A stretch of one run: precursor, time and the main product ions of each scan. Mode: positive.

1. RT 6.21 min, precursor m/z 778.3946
# high (over 30%)
532.300; 313.272
# mid (10 to 30%)
580.322; 562.313; 533.302; 514.290; 454.290; 314.275; 220.035; 184.072; 152.071
# low (up to 10%)
778.391; 516.303; 350.143; 294.071; 188.092; 140.070; 122.059

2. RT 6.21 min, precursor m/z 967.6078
# high (over 30%)
558.321; 516.305; 474.296; 104.107
# mid (10 to 30%)
967.608; 606.345; 588.326; 559.321; 517.305; 494.325; 480.293; 457.231; 339.286
# low (up to 10%)
495.322; 476.310; 452.306; 415.212; 340.287

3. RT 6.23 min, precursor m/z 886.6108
# high (over 30%)
516.304; 494.321
# mid (10 to 30%)
517.310; 495.321; 184.072; 104.107
# low (up to 10%)
496.328; 457.227

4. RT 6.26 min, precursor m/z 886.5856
# high (over 30%)
517.305; 516.307; 494.321; 457.231; 104.105
# mid (10 to 30%)
518.314; 495.321
# low (up to 10%)
516.226; 475.271; 474.291; 459.243; 458.229; 377.150; 337.275; 200.139; 184.075; 145.049; 129.105

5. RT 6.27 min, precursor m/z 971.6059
# high (over 30%)
494.323
# mid (10 to 30%)
516.312; 495.342
# low (up to 10%)
520.337; 496.332; 494.265; 483.229; 480.337; 452.313; 337.273; 184.072; 104.109

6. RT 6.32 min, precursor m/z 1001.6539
# high (over 30%)
521.342; 520.338; 482.321; 184.073
# mid (10 to 30%)
1001.664; 483.331; 480.343
# low (up to 10%)
566.317; 542.318; 522.340; 520.279; 464.314; 385.271; 185.076; 104.108

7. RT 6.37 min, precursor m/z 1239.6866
# high (over 30%)
763.408; 762.400; 542.323; 520.336; 516.306
# mid (10 to 30%)
764.417; 726.380; 543.327; 522.264; 521.338; 502.328; 479.326; 478.327; 104.108
# low (up to 10%)
1061.656; 997.638; 744.379; 517.299

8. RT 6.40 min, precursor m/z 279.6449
# high (over 30%)
184.072; 104.108
# mid (10 to 30%)
240.102; 228.980; 216.975; 190.961; 162.944; 149.010; 131.001; 124.999; 112.991; 86.099
# low (up to 10%)
246.987; 218.981; 185.073; 166.066; 121.103; 95.085

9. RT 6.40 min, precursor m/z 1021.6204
# high (over 30%)
520.339
# mid (10 to 30%)
543.324; 542.321; 521.343
# low (up to 10%)
544.332; 522.347; 184.073; 104.108

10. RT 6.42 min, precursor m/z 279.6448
# high (over 30%)
228.979; 216.977; 184.073; 149.011; 104.107
# mid (10 to 30%)
234.989; 198.970; 190.957; 172.951; 167.026; 130.997; 125.002; 112.995
# low (up to 10%)
210.969; 162.945; 154.944; 136.932; 82.983

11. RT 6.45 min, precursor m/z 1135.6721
# high (over 30%)
520.338
# mid (10 to 30%)
542.324; 521.342; 184.076
# low (up to 10%)
590.323; 568.341; 566.319; 543.312; 104.106

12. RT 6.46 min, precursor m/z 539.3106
# high (over 30%)
483.247; 104.108
# mid (10 to 30%)
484.252
# low (up to 10%)
537.301; 146.983

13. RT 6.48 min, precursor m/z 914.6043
# high (over 30%)
542.320; 104.107
# mid (10 to 30%)
543.323; 518.327; 483.247; 184.071
# low (up to 10%)
544.328; 542.249; 520.344; 484.249; 466.326; 106.113

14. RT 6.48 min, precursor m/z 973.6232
# high (over 30%)
542.319; 520.336; 518.320; 508.342; 496.341; 466.331; 184.073
# mid (10 to 30%)
530.320; 521.339; 519.317; 509.337; 478.332; 467.334; 459.246; 104.109
# low (up to 10%)
497.333; 488.298; 483.239

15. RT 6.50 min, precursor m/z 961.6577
# high (over 30%)
496.338; 184.073
# mid (10 to 30%)
497.342; 466.329
# low (up to 10%)
961.664; 518.316; 498.344; 468.341; 467.331; 185.077

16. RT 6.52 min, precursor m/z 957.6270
# high (over 30%)
496.338; 184.073
# mid (10 to 30%)
497.342
# low (up to 10%)
498.346; 185.076

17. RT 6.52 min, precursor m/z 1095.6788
# high (over 30%)
496.340
# mid (10 to 30%)
642.365; 497.343; 184.073
# low (up to 10%)
498.345

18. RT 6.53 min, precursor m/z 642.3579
# high (over 30%)
558.318; 339.288; 188.092
# mid (10 to 30%)
540.312; 340.292; 294.073; 206.102; 152.070; 140.071
# low (up to 10%)
606.337; 559.322; 220.037; 189.094; 170.079; 122.063

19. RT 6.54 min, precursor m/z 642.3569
# high (over 30%)
339.287; 188.090
# mid (10 to 30%)
558.317; 340.289; 220.034; 206.099; 152.070
# low (up to 10%)
606.336; 559.315; 540.307; 294.069; 276.057; 170.080; 140.070; 134.058; 122.061; 106.066

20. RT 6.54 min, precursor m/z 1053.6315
# high (over 30%)
601.353; 600.349; 564.326; 516.305
# mid (10 to 30%)
582.338; 517.312
# low (up to 10%)
602.362; 583.342; 565.333; 546.316; 518.318; 454.288; 438.295; 206.102; 188.091

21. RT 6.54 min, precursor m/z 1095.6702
# high (over 30%)
642.361; 497.344; 496.336; 184.071
# mid (10 to 30%)
643.363
# low (up to 10%)
624.350; 606.338; 558.308; 498.350

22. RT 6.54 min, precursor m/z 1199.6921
# high (over 30%)
600.349
# mid (10 to 30%)
601.348; 582.341; 564.328; 516.308
# low (up to 10%)
602.350; 565.324; 517.303; 496.329

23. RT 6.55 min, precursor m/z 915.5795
# high (over 30%)
462.294; 454.290; 313.272
# mid (10 to 30%)
543.328; 542.325; 466.328; 463.300; 455.291; 436.279; 393.236; 314.274; 308.292
# low (up to 10%)
518.319; 476.273; 464.297; 437.278; 290.280; 184.075

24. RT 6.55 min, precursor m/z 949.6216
# high (over 30%)
497.340; 496.337; 184.072
# low (up to 10%)
498.342; 498.258; 478.333

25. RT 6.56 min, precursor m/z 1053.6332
# high (over 30%)
600.347; 516.306
# mid (10 to 30%)
601.351; 582.337; 564.326; 517.310
# low (up to 10%)
602.356; 583.342; 565.330; 546.316; 518.314; 454.290; 438.290; 313.269; 188.091; 152.070

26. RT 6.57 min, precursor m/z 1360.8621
# high (over 30%)
454.289
# mid (10 to 30%)
907.573; 455.294
# low (up to 10%)
908.574

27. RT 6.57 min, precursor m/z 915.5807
# high (over 30%)
462.289; 454.293; 313.270
# mid (10 to 30%)
518.308; 496.348; 476.267; 466.331; 463.303; 455.292; 436.275; 314.272; 216.058; 104.110
# low (up to 10%)
456.293; 444.284; 393.233; 290.278; 198.048

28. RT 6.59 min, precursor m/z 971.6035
# high (over 30%)
518.319
# mid (10 to 30%)
519.325; 496.339; 104.108
# low (up to 10%)
520.336; 459.249; 184.075

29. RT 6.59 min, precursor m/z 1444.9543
# high (over 30%)
992.676; 991.672
# mid (10 to 30%)
993.678

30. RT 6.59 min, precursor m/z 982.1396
# high (over 30%)
519.320; 518.320; 496.336
# mid (10 to 30%)
497.342
# low (up to 10%)
520.321; 104.107

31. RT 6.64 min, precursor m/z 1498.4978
# high (over 30%)
992.670; 991.667
# mid (10 to 30%)
993.678
# low (up to 10%)
496.352

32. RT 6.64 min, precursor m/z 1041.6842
# high (over 30%)
546.349; 496.335
# mid (10 to 30%)
1041.679; 547.355; 518.318; 497.340; 184.072; 104.107
# low (up to 10%)
548.362

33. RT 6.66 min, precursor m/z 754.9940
# high (over 30%)
518.319; 496.336
# mid (10 to 30%)
519.320; 497.341; 459.247; 184.071; 104.108
# low (up to 10%)
520.325; 498.341; 478.328

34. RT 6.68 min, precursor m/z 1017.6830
# high (over 30%)
1017.688; 522.352; 518.318; 496.336; 184.072
# mid (10 to 30%)
1014.658; 1013.653; 523.357; 519.322; 497.340; 104.108
# low (up to 10%)
1015.663; 524.361; 520.326; 498.343; 459.245

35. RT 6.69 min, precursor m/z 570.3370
# high (over 30%)
220.036; 184.071; 176.091; 158.080; 122.060
# mid (10 to 30%)
516.307; 276.061; 140.069; 104.108
# low (up to 10%)
509.260; 277.063; 266.282; 177.093; 159.084; 155.011; 146.983; 125.000; 98.986

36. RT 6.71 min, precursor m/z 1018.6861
# high (over 30%)
522.456; 496.432; 184.108; 104.128
# mid (10 to 30%)
523.459; 519.425; 518.422; 497.436
# low (up to 10%)
1015.864; 1014.863; 544.446; 534.448; 520.426; 504.445; 502.384; 498.439; 478.416; 459.337

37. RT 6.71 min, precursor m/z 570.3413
# high (over 30%)
184.108
# mid (10 to 30%)
158.113; 104.128
# low (up to 10%)
276.115; 266.333; 202.072; 185.113; 176.125; 140.098; 125.024; 122.084; 86.115

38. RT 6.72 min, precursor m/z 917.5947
# high (over 30%)
482.544; 480.490; 438.464; 339.418
# mid (10 to 30%)
483.547; 481.495; 462.473; 439.469; 340.422
# low (up to 10%)
463.477; 420.446; 419.415

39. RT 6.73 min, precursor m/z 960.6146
# high (over 30%)
522.553; 482.543
# mid (10 to 30%)
523.557; 483.547; 480.490
# low (up to 10%)
524.560; 481.496; 462.474; 339.418; 184.144

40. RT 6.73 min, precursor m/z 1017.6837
# high (over 30%)
523.557; 522.554; 496.527
# mid (10 to 30%)
497.532; 184.144
# low (up to 10%)
504.534; 498.537

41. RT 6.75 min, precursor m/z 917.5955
# high (over 30%)
482.542
# mid (10 to 30%)
483.546; 480.519; 480.492; 438.463; 339.416
# low (up to 10%)
481.523; 481.495; 462.471

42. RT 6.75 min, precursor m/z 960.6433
# high (over 30%)
523.556; 522.553
# mid (10 to 30%)
482.542
# low (up to 10%)
524.559; 184.143

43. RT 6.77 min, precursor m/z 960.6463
# high (over 30%)
523.557; 522.553
# mid (10 to 30%)
482.542; 480.526
# low (up to 10%)
524.560; 481.530; 184.143

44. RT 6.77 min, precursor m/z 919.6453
# high (over 30%)
480.527
# mid (10 to 30%)
482.542; 481.530
# low (up to 10%)
483.547

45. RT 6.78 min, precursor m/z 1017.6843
# high (over 30%)
522.554; 496.527
# mid (10 to 30%)
544.542; 523.558; 502.514; 497.530; 480.523; 184.142
# low (up to 10%)
599.655; 545.548; 524.565; 482.536; 481.533

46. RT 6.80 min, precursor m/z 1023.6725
# high (over 30%)
545.446; 544.440; 502.424; 104.128
# mid (10 to 30%)
503.427; 485.356
# low (up to 10%)
546.451; 522.454; 504.440; 480.437; 443.341; 105.131

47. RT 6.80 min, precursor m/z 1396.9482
# high (over 30%)
960.868; 959.866; 522.452; 480.435
# mid (10 to 30%)
961.877; 523.457; 481.439
# low (up to 10%)
962.883; 482.443

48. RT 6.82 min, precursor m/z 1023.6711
# high (over 30%)
544.335; 502.326
# mid (10 to 30%)
1023.678; 545.338; 503.328; 485.261; 480.342; 104.107
# low (up to 10%)
522.353; 504.336; 443.251; 184.070

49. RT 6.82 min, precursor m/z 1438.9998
# high (over 30%)
1003.695; 1002.707; 1001.699; 960.680; 959.678; 481.344; 480.340
# mid (10 to 30%)
962.718; 961.705; 917.634; 522.342
# low (up to 10%)
1439.006; 1001.583; 981.649; 523.347; 483.354; 482.356; 480.288

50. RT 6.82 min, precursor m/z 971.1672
# high (over 30%)
502.322; 481.348; 480.344
# mid (10 to 30%)
959.680; 544.339; 522.346; 503.337; 482.348
# low (up to 10%)
962.675; 960.706; 545.339; 523.360; 504.333; 496.335; 483.353; 104.107

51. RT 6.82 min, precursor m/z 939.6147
# high (over 30%)
502.323
# mid (10 to 30%)
503.330; 480.349; 104.107
# low (up to 10%)
504.324; 481.344; 443.253; 438.294

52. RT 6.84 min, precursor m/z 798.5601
# high (over 30%)
502.325; 443.250
# mid (10 to 30%)
504.342; 503.329; 104.107
# low (up to 10%)
480.346; 445.269; 444.258; 184.074

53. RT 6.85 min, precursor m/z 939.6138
# high (over 30%)
503.331; 502.322; 480.342
# mid (10 to 30%)
504.333; 481.345; 443.247; 104.107
# low (up to 10%)
544.353; 439.298; 438.292

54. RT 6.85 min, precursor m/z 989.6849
# high (over 30%)
523.356; 522.354; 480.340
# mid (10 to 30%)
544.334; 510.354; 502.324; 481.345; 184.072; 104.107
# low (up to 10%)
524.354; 511.354; 504.337; 503.328; 482.360

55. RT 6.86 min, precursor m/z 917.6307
# high (over 30%)
480.343
# mid (10 to 30%)
544.334; 482.353; 481.345; 104.108
# low (up to 10%)
545.342; 502.319

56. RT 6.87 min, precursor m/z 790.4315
# high (over 30%)
544.337; 184.073
# mid (10 to 30%)
574.343; 545.345; 518.319; 276.060; 220.035; 188.091; 152.070; 104.110
# low (up to 10%)
575.355; 546.331; 480.344; 466.331; 443.256; 153.072; 140.069; 122.063

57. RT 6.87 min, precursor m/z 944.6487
# high (over 30%)
480.343
# mid (10 to 30%)
482.356; 481.346

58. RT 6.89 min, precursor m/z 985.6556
# high (over 30%)
522.354
# mid (10 to 30%)
523.354; 480.344
# low (up to 10%)
524.360; 508.374; 502.328; 464.312; 184.074; 104.108

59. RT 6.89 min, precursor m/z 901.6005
# high (over 30%)
464.312; 438.298
# mid (10 to 30%)
532.331; 530.358; 465.319; 439.300; 424.341; 284.294
# low (up to 10%)
533.344; 531.355; 502.324; 446.310; 395.249; 310.290; 266.281; 198.055; 173.021; 104.109

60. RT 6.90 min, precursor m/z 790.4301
# high (over 30%)
544.337; 184.072
# mid (10 to 30%)
545.337; 464.313; 294.062; 276.061; 220.034; 185.075; 170.080; 152.072; 140.072; 122.062; 104.108
# low (up to 10%)
575.360; 574.357; 530.359; 466.323; 306.071

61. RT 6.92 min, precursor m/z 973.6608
# high (over 30%)
511.355; 510.354
# mid (10 to 30%)
508.374; 464.310; 104.107
# low (up to 10%)
509.376; 465.316; 184.072

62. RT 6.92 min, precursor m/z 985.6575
# high (over 30%)
523.357; 522.350; 510.352; 480.345
# mid (10 to 30%)
548.371; 532.338; 511.360; 508.373; 502.319; 481.341; 464.308; 184.073; 104.106
# low (up to 10%)
570.337; 518.318; 509.375; 473.263; 339.287

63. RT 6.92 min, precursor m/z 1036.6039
# high (over 30%)
570.352; 465.313; 464.314
# mid (10 to 30%)
571.357; 532.335; 530.347; 510.351
# low (up to 10%)
548.364; 544.331; 523.355; 522.349; 511.358; 480.344; 473.249; 466.324; 446.305; 310.311; 104.108

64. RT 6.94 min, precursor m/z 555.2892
# high (over 30%)
313.271; 184.074; 155.011
# mid (10 to 30%)
98.985
# low (up to 10%)
391.003; 353.305; 306.990; 198.971; 185.086; 183.040; 159.042; 146.979; 113.136; 111.119; 109.109; 106.117; 104.107; 95.088

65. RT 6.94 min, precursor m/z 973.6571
# high (over 30%)
570.353; 510.353; 464.309; 104.107
# mid (10 to 30%)
571.360; 532.327; 522.348; 511.356; 508.368; 506.365; 506.331; 465.318; 184.072; 173.024
# low (up to 10%)
548.365; 509.389; 480.340; 292.295

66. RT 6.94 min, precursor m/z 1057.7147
# high (over 30%)
549.372; 548.368
# mid (10 to 30%)
570.352; 510.346; 506.355; 104.108
# low (up to 10%)
1057.729; 595.287; 571.366; 550.374; 544.323; 532.340; 511.359; 508.377; 507.363; 482.350; 480.336; 184.072

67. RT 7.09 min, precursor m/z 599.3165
# high (over 30%)
339.289; 184.073
# mid (10 to 30%)
340.294; 265.253; 155.010
# low (up to 10%)
341.297; 337.269; 317.062; 266.254; 261.030; 247.242; 201.072; 185.074; 173.021; 135.117; 121.100; 109.100; 95.087

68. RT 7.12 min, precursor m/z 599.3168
# high (over 30%)
339.286; 184.073
# mid (10 to 30%)
340.290; 261.037; 173.023; 155.008; 104.108; 98.986
# low (up to 10%)
597.283; 337.274; 335.069; 322.018; 265.249; 185.075; 135.106; 124.997; 105.109; 95.085

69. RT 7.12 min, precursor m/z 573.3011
# high (over 30%)
313.272; 184.071
# mid (10 to 30%)
389.295; 314.275; 155.010
# low (up to 10%)
239.238; 173.023; 123.117; 104.109; 98.987; 95.088

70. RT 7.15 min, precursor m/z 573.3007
# high (over 30%)
313.272; 184.072
# mid (10 to 30%)
314.274; 155.010; 104.107
# low (up to 10%)
185.076; 124.998; 123.114; 98.984

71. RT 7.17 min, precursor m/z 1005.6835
# high (over 30%)
526.287; 524.367; 184.073
# mid (10 to 30%)
525.375; 482.323; 341.300
# low (up to 10%)
527.285; 526.373; 524.307; 522.352; 506.357; 504.303; 483.329; 185.076

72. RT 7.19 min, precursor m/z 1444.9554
# high (over 30%)
482.321
# mid (10 to 30%)
964.643; 963.642; 483.326
# low (up to 10%)
484.328

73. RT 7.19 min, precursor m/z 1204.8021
# high (over 30%)
963.641; 483.324; 482.322
# mid (10 to 30%)
964.646
# low (up to 10%)
965.643; 484.326; 341.301

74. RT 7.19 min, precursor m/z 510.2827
# high (over 30%)
367.317; 341.303; 337.269; 273.976; 271.979
# mid (10 to 30%)
508.269; 369.325; 368.315; 342.314; 338.275; 327.289; 215.952; 195.004; 176.990; 163.148; 155.010; 140.067; 104.111

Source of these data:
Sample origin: Mus musculus
MS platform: maXis 4G
Treatment: vehicle
Material: stomach
Extract: methanol-water (7:3)
Study: Bile acids gavage experiment
Repository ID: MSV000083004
